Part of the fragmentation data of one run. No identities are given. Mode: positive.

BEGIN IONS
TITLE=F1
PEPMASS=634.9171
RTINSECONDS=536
139.112 14
158.967 31
226.952 100
229.737 15
234.095 15
294.868 17
294.947 15
347.909 13
428.898 15
598.886 15
END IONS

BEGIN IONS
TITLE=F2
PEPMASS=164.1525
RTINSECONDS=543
106.064 25
120.079 25
122.093 14
134.096 73
135.104 100
136.107 14
146.097 23
147.096 14
148.112 20
149.121 39
END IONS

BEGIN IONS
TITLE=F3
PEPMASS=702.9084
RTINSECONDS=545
158.970 14
226.950 100
234.997 14
294.940 15
330.911 14
362.924 37
377.163 14
407.141 14
425.154 16
669.411 13
END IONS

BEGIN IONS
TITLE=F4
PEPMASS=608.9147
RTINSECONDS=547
158.964 25
200.952 100
226.947 11
230.930 14
249.160 11
268.936 11
378.917 12
403.249 10
427.872 11
605.445 14
END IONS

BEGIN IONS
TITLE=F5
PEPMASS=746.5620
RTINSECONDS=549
200.952 100
216.934 28
218.917 26
223.255 30
233.185 29
270.976 30
288.248 31
289.192 29
473.824 29
582.882 30
END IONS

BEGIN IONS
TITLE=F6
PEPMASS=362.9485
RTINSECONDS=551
90.982 18
109.108 17
115.079 12
158.964 100
176.976 15
210.153 14
226.949 60
291.152 13
305.137 15
361.204 19
END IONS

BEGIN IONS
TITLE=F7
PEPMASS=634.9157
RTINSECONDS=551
133.099 15
140.957 19
163.154 16
189.157 16
197.122 16
201.124 15
203.181 16
226.952 100
279.122 15
296.950 15
END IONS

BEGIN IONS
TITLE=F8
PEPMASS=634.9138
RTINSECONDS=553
158.964 26
191.064 14
226.953 100
228.954 17
229.158 15
258.190 16
339.225 14
362.920 15
379.220 14
448.328 14
END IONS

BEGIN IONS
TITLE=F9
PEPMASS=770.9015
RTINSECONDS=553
226.953 100
294.938 17
317.142 16
362.924 30
413.281 13
430.910 30
466.893 14
566.804 15
668.744 15
768.481 16
END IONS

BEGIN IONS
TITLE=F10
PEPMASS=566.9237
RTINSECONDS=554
158.964 49
212.198 17
226.953 100
284.262 18
294.944 21
298.918 18
307.157 18
403.305 14
439.811 16
532.863 19
END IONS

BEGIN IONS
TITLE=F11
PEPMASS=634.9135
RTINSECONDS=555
197.978 9
226.951 100
263.119 14
294.940 12
295.149 9
301.197 9
303.193 12
362.927 10
393.299 9
489.263 8
END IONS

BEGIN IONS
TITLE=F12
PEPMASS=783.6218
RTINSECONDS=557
158.956 3
200.951 3
226.955 3
310.922 7
393.297 100
394.298 30
412.307 3
413.267 69
414.268 17
534.149 3
END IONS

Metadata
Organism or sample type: Acropora yongei
Instrument: maXis
Preparation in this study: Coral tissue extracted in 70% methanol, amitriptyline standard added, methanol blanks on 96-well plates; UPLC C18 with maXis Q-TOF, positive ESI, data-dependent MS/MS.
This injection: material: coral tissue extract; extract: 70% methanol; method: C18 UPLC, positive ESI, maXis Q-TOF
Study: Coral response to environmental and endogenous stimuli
